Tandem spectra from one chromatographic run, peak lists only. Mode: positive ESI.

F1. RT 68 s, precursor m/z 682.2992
#m/z|RelativeIntensity
199.929|5
210.118|100
211.109|9
228.046|23
455.256|17
555.299|15
555.528|5
593.926|7
617.221|6
618.733|7
624.298|13
638.273|6
653.397|9
654.354|9
659.667|5
662.617|5
665.106|15
666.388|6

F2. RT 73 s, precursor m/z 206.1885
#m/z|RelativeIntensity
124.085|18
148.106|14
176.178|14
180.861|24
187.008|100
187.834|7
188.151|6
195.865|16

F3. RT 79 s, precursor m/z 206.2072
#m/z|RelativeIntensity
120.113|5
122.053|14
127.084|13
130.146|5
149.178|13
160.888|8
177.110|2
180.907|22
186.910|100
188.115|8
203.803|12
204.210|17

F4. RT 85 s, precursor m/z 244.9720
#m/z|RelativeIntensity
102.084|31
120.143|100
121.022|13
135.062|12
144.121|45
165.053|11
166.946|9
182.985|50
186.120|69
198.996|10
199.999|11
205.959|23
215.004|13
217.083|28
221.897|10
225.115|19
225.279|11
226.991|11

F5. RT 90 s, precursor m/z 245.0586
#m/z|RelativeIntensity
120.071|100
135.082|20
139.147|16
160.084|18
180.897|19
183.016|55
183.192|21
186.225|66
187.055|19
197.973|28
199.112|15
202.898|26
217.008|98
217.145|41
218.897|22
226.022|19
227.032|18
236.086|17

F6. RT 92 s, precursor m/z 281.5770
#m/z|RelativeIntensity
109.124|4
120.033|4
147.038|5
148.016|6
149.072|3
149.985|5
153.040|11
163.062|6
165.125|3
177.135|5
180.024|100
181.020|4
182.081|13
245.188|10
247.197|27
248.073|5
263.149|8
265.228|32

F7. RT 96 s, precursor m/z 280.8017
#m/z|RelativeIntensity
119.128|5
147.980|4
153.056|11
175.058|4
177.126|4
180.022|100
181.013|12
181.985|12
207.017|3
219.007|4
230.038|4
238.147|3
243.210|4
245.154|7
249.074|5
263.196|8
263.921|4
265.114|3

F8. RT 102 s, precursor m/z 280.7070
#m/z|RelativeIntensity
120.004|6
123.053|3
148.063|6
153.031|10
171.067|3
175.074|4
180.031|100
181.086|9
182.048|15
182.983|3
193.046|4
220.018|3
243.225|3
245.179|8
252.094|3
261.147|7
263.142|6
264.007|4

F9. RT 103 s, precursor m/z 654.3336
#m/z|RelativeIntensity
196.077|41
210.058|100
214.071|55
228.110|21
327.022|23
355.112|19
441.245|61
442.257|20
527.360|20
541.109|25
541.490|21
577.774|18
590.009|39
590.750|19
592.607|20
618.743|20
635.928|23
643.933|25

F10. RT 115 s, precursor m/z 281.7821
#m/z|RelativeIntensity
123.071|5
135.113|8
148.012|7
149.159|8
153.042|12
154.004|4
163.114|7
177.021|4
180.040|100
180.985|6
182.025|12
183.136|5
191.197|4
245.117|5
247.183|24
252.132|4
263.191|11
265.137|13

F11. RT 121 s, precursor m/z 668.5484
#m/z|RelativeIntensity
195.999|14
210.089|100
213.985|18
228.109|50
282.962|12
293.928|11
541.276|33
551.923|12
603.798|14
604.114|11
606.532|20
607.137|17
636.775|27
637.365|11
640.331|21
648.303|15
650.347|13
658.929|11

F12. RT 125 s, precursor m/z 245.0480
#m/z|RelativeIntensity
120.090|100
127.075|11
128.959|9
131.084|11
138.990|9
168.961|88
173.096|17
183.043|51
186.163|68
189.121|20
199.071|40
201.004|27
202.970|18
212.942|29
215.104|31
217.150|82
225.076|21
226.999|9

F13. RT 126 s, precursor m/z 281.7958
#m/z|RelativeIntensity
109.111|9
123.025|5
135.099|9
139.115|4
148.002|11
153.064|8
180.021|100
181.054|12
182.041|15
191.097|5
226.078|5
245.156|6
247.183|42
248.044|6
261.924|5
262.189|7
263.231|11
265.159|34

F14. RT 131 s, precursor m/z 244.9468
#m/z|RelativeIntensity
120.112|100
126.022|13
145.115|18
152.018|24
167.014|23
168.940|42
175.178|25
183.017|49
186.145|47
199.049|38
200.970|26
210.999|14
212.982|20
214.890|22
217.052|54
225.101|21
234.147|18
238.866|17

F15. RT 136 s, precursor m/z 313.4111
#m/z|RelativeIntensity
103.098|3
109.111|10
115.053|3
145.021|6
161.146|2
178.178|3
202.116|3
202.928|9
220.053|4
228.060|3
257.213|10
258.295|5
279.280|3
286.084|6
294.214|4
295.012|13
296.327|100
297.826|3

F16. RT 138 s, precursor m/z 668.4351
#m/z|RelativeIntensity
195.960|21
200.072|18
210.077|100
211.083|11
214.071|14
228.073|36
441.253|17
455.272|13
541.234|21
542.196|12
555.229|15
603.877|19
606.035|16
621.743|13
631.045|17
648.917|15
650.262|14
650.818|12

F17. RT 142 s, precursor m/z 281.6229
#m/z|RelativeIntensity
107.114|4
120.125|4
121.096|3
123.097|6
135.105|5
149.073|11
165.125|3
180.016|100
181.058|12
181.979|7
191.089|5
245.301|3
247.194|34
252.031|5
262.179|6
263.197|17
263.942|6
265.144|26

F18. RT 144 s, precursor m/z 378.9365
#m/z|RelativeIntensity
157.030|27
158.087|20
159.081|71
163.016|30
171.112|61
197.070|27
211.123|26
224.161|20
227.121|28
237.035|22
252.054|45
253.138|100
271.042|28
293.158|49
295.122|56
296.180|19
309.148|45
334.082|41

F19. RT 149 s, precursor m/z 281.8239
#m/z|RelativeIntensity
109.076|6
128.160|4
133.030|4
149.198|4
153.015|9
163.113|6
180.001|100
181.058|14
182.020|14
191.218|6
207.959|4
230.021|3
245.178|8
247.187|36
248.149|5
261.969|3
263.181|17
265.203|19

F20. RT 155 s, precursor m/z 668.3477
#m/z|RelativeIntensity
196.065|13
210.107|100
228.114|31
330.003|10
441.152|13
456.169|15
460.210|12
541.265|31
555.192|13
581.678|9
584.960|13
601.343|9
625.964|9
629.934|14
630.710|14
632.913|10
640.346|22
650.507|21

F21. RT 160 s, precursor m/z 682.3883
#m/z|RelativeIntensity
210.135|100
228.065|81
429.286|20
455.235|59
456.209|16
549.897|21
555.220|27
568.141|18
618.271|19
619.855|14
622.668|17
639.085|14
641.522|13
645.039|23
654.387|16
657.364|19
665.229|24
669.366|24

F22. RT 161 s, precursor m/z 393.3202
#m/z|RelativeIntensity
249.108|14
267.087|38
268.133|100
269.074|60
300.022|14
310.135|13
336.237|24
351.098|14
351.893|16
370.382|20
374.172|31
375.119|21
375.336|13
376.145|28
376.374|27
377.259|12
390.773|13
391.350|13

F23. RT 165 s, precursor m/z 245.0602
#m/z|RelativeIntensity
114.053|10
120.063|100
121.116|10
123.075|10
131.022|9
133.143|18
167.053|11
176.959|18
183.045|55
186.157|41
187.214|32
208.959|12
210.959|28
215.122|19
217.035|90
224.912|20
226.067|11
227.142|30

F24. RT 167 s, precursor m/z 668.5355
#m/z|RelativeIntensity
196.089|10
197.119|21
200.135|11
210.073|100
213.996|13
228.013|30
228.238|13
370.024|11
411.240|11
441.159|27
455.185|20
459.237|10
472.990|11
565.224|14
592.647|11
605.042|15
620.927|11
640.385|23

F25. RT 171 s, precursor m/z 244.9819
#m/z|RelativeIntensity
120.070|97
135.022|16
144.069|28
152.959|14
160.991|13
166.978|11
169.147|11
171.928|12
182.996|86
186.166|100
203.084|28
215.074|31
217.068|44
224.897|13
225.139|23
226.984|19
228.127|11
235.897|16

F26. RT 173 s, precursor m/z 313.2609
#m/z|RelativeIntensity
120.969|14
123.006|14
133.985|11
145.036|59
145.958|10
177.045|98
178.117|26
188.041|60
237.174|28
239.107|10
254.053|9
257.219|12
258.147|14
269.113|13
294.322|12
295.101|18
296.276|100
297.147|9

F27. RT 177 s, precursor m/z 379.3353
#m/z|RelativeIntensity
142.957|22
157.074|23
159.127|30
171.063|72
185.123|22
200.961|29
225.131|26
239.159|33
251.033|51
252.233|30
253.169|100
269.179|30
295.237|61
309.157|35
339.275|50
359.906|42
361.384|22
363.121|42

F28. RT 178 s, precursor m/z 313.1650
#m/z|RelativeIntensity
117.098|9
145.024|47
147.088|5
177.003|100
178.013|17
188.040|60
248.950|4
253.185|7
267.113|5
271.990|4
282.897|5
291.835|5
294.264|6
295.013|7
295.213|4
296.328|35
297.025|9
297.331|6

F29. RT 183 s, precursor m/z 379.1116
#m/z|RelativeIntensity
127.959|37
157.117|45
159.121|53
171.061|84
179.039|38
191.147|42
199.118|39
251.139|87
253.066|95
281.187|38
295.176|57
333.954|59
334.116|40
336.900|37
359.096|50
359.951|52
362.063|100
363.287|39

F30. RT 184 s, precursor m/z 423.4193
#m/z|RelativeIntensity
175.084|55
285.147|68
293.773|66
310.116|71
338.148|50
349.924|60
361.959|73
365.086|60
379.160|62
389.023|53
402.091|86
403.691|54
404.073|52
404.259|55
405.097|100
406.341|72
407.057|50
417.803|65

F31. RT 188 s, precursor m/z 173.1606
#m/z|RelativeIntensity
126.896|21
130.888|100
148.991|41
153.105|80
155.052|23

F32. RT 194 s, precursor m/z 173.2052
#m/z|RelativeIntensity
111.076|26
119.147|52
130.015|18
130.967|39
132.863|13
134.995|50
140.841|100
152.867|24
155.053|29

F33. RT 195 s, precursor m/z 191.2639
#m/z|RelativeIntensity
109.145|1
119.052|2
130.054|6
131.022|8
135.053|6
161.116|5
171.021|2
171.924|1
173.008|100
175.834|3

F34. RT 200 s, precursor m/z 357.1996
#m/z|RelativeIntensity
133.097|91
145.035|100
151.097|25
163.176|17
171.028|28
177.076|25
188.939|36
195.034|36
207.051|42
251.119|42
263.264|22
293.021|17
313.190|36
337.104|33
338.169|27
338.378|23
339.245|35
340.228|17

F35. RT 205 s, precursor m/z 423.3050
#m/z|RelativeIntensity
239.010|44
262.209|24
292.959|24
313.991|26
335.098|45
340.897|30
349.087|32
361.084|60
362.103|29
375.711|26
379.115|100
380.083|43
386.086|40
401.993|27
404.203|65
405.269|86
406.170|58
407.001|82

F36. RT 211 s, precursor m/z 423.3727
#m/z|RelativeIntensity
217.070|35
229.053|28
238.974|31
301.078|42
334.157|20
338.103|33
360.953|28
379.054|100
379.369|37
380.190|47
403.087|24
404.023|30
404.253|46
405.121|25
406.203|25
407.206|22
420.006|34
421.180|31

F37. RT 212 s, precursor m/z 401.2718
#m/z|RelativeIntensity
133.070|100
145.072|51
163.034|10
171.067|12
177.070|32
189.065|34
195.056|24
207.099|25
215.037|22
239.096|24
251.088|36
269.124|9
295.059|22
313.108|46
339.103|11
357.176|39
358.160|10
383.182|10

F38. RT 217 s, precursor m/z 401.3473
#m/z|RelativeIntensity
133.052|100
134.074|12
145.046|66
163.127|19
171.060|14
177.056|57
189.015|48
195.082|35
207.039|23
215.050|21
239.093|20
251.052|33
295.058|43
313.102|50
314.151|8
339.119|12
357.127|71
383.131|25

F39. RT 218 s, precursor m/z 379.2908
#m/z|RelativeIntensity
157.055|28
159.083|100
160.073|33
171.092|57
209.083|40
224.085|43
253.101|38
257.210|40
289.772|28
293.097|35
294.080|45
309.188|48
334.182|44
358.991|32
360.019|33
361.271|33
362.000|32
366.325|35

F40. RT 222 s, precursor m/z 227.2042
#m/z|RelativeIntensity
105.146|1
149.144|4
152.965|7
165.019|28
167.050|39
170.959|4
183.024|100
184.019|2
208.935|1

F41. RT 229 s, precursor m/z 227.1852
#m/z|RelativeIntensity
143.084|1
164.891|4
165.054|3
167.052|100
183.019|73
208.984|3
209.187|2

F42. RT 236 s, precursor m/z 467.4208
#m/z|RelativeIntensity
214.022|14
272.897|21
335.153|31
361.035|25
379.180|52
382.085|12
402.868|12
423.166|100
424.196|23
430.866|12
447.163|18
447.495|14
447.900|11
448.271|27
448.462|10
449.171|13
450.176|12
451.134|21

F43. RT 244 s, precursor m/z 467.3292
#m/z|RelativeIntensity
215.202|7
233.057|83
234.026|100
235.053|7
236.990|6
257.007|8
261.032|8
272.051|9
273.077|14
316.937|7
317.088|6
352.991|8
421.180|6
423.157|29
447.939|8
448.247|5
449.048|10
449.248|8

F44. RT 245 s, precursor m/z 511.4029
#m/z|RelativeIntensity
243.007|17
243.250|9
285.014|9
317.138|9
361.224|15
405.153|14
423.213|9
424.207|9
449.140|20
450.107|10
467.157|100
468.167|14
489.236|18
490.241|34
491.222|93
492.181|39
492.990|17
493.235|9

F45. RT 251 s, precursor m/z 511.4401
#m/z|RelativeIntensity
199.084|15
243.177|7
259.116|8
283.928|6
322.178|4
361.130|13
379.059|18
405.255|18
423.237|36
431.024|7
449.084|8
467.117|100
468.082|14
476.272|10
490.306|8
492.121|5
493.055|18
503.553|8

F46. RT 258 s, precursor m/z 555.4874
#m/z|RelativeIntensity
215.028|14
257.022|5
273.083|4
317.085|11
331.201|5
336.302|3
362.178|7
375.147|4
423.198|27
435.116|5
477.991|5
493.116|8
511.223|100
512.054|4
512.304|24
537.303|8

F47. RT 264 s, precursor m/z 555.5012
#m/z|RelativeIntensity
199.148|13
243.271|11
259.991|39
317.178|17
405.273|14
422.146|16
423.122|25
423.275|15
451.335|14
467.283|12
493.175|36
493.928|14
511.224|100
512.106|14
530.974|13
531.306|14
536.116|12
537.216|52

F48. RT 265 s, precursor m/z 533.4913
#m/z|RelativeIntensity
171.096|34
177.034|90
189.058|32
215.092|51
221.031|22
239.170|37
251.096|40
283.110|43
295.096|66
327.060|38
339.110|100
382.904|26
383.191|72
427.266|37
445.132|64
488.276|20
489.225|80
490.118|34

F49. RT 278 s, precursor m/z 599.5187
#m/z|RelativeIntensity
235.022|12
243.002|17
259.041|14
345.116|23
388.944|100
417.084|14
433.459|13
448.522|11
479.147|14
511.171|11
519.150|42
526.936|11
537.969|14
538.173|13
555.245|66
556.249|19
563.523|12
583.132|27

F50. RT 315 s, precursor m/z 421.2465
#m/z|RelativeIntensity
133.051|33
177.076|20
192.135|25
221.125|16
236.081|34
239.077|17
245.805|22
339.095|16
375.065|17
377.004|30
383.172|18
385.037|62
401.149|27
401.800|17
402.173|98
403.088|100
404.069|21
411.216|26

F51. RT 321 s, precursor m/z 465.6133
#m/z|RelativeIntensity
133.053|28
177.051|43
221.065|19
236.087|53
285.175|21
327.030|20
328.018|19
371.120|34
419.033|19
421.099|20
423.167|29
430.103|23
433.119|18
446.099|20
447.162|100
448.062|32
449.148|30
450.243|32

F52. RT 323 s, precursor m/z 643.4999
#m/z|RelativeIntensity
449.006|17
488.094|17
511.145|20
537.255|21
544.036|17
555.260|25
556.196|28
578.955|22
580.942|22
582.225|17
599.270|100
600.268|26
606.178|25
623.203|77
624.117|49
624.306|20
625.139|46
641.183|47

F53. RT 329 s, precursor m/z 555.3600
#m/z|RelativeIntensity
280.022|31
375.113|28
423.194|29
449.212|30
475.072|29
476.053|36
491.148|35
493.178|70
498.714|32
506.156|39
509.850|30
511.244|100
516.617|29
520.029|48
525.040|39
536.114|91
537.034|48
538.166|30

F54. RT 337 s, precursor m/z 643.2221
#m/z|RelativeIntensity
203.143|9
208.989|5
322.096|14
410.792|7
411.215|100
412.305|19
488.172|7
536.238|9
578.938|5
599.224|21
600.387|5
620.868|7
623.122|54
624.157|60
625.296|37
626.204|11
626.487|6
641.264|6

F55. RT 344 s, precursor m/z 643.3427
#m/z|RelativeIntensity
293.954|5
322.179|5
387.052|5
405.214|5
411.221|100
412.202|20
423.178|6
536.172|5
599.268|17
600.240|15
623.075|5
624.219|28
624.854|5
625.209|33
626.150|10
626.346|6
627.045|5
641.322|6

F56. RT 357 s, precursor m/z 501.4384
#m/z|RelativeIntensity
278.074|1
285.083|11
286.059|2
340.992|1
439.117|3
441.189|100
442.198|27
443.210|5
464.032|1
464.990|1
466.195|1
481.267|1
482.140|1
482.390|1
482.831|1
483.063|2
484.264|5
485.122|1

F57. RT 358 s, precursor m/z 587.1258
#m/z|RelativeIntensity
260.974|100
261.988|13
340.975|2
341.882|2
353.145|19
354.220|3
425.224|1
485.247|1
525.259|77
526.261|27
527.283|8
543.043|1
544.984|1
554.878|1
557.017|1
569.069|2
570.835|1

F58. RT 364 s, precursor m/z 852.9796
#m/z|RelativeIntensity
366.248|2
380.241|1
381.302|1
398.335|25
399.295|5
560.296|3
706.425|100
707.385|46
708.413|9

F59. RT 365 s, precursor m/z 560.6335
#m/z|RelativeIntensity
157.033|3
234.209|2
353.241|1
366.288|12
367.223|2
380.262|17
381.170|3
384.169|2
384.398|2
398.334|100
399.295|18
400.236|2
401.322|2
446.024|2
510.908|2
528.119|2
543.340|2
544.452|4

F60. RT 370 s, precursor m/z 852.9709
#m/z|RelativeIntensity
366.295|2
380.334|3
381.319|2
398.304|18
399.377|6
560.327|4
561.312|1
706.423|100
707.405|38
708.435|10
765.305|1

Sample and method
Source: Fungi
Acquired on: amaZon X
Preparation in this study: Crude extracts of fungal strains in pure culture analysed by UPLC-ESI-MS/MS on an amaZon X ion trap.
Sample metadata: setting: root endosphere isolate; material: crude extract of pure fungal culture; method: UPLC-ESI-MS/MS, amaZon X
Study: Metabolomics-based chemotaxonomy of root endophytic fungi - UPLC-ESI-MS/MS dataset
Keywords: Endophytes, Fungi
MassIVE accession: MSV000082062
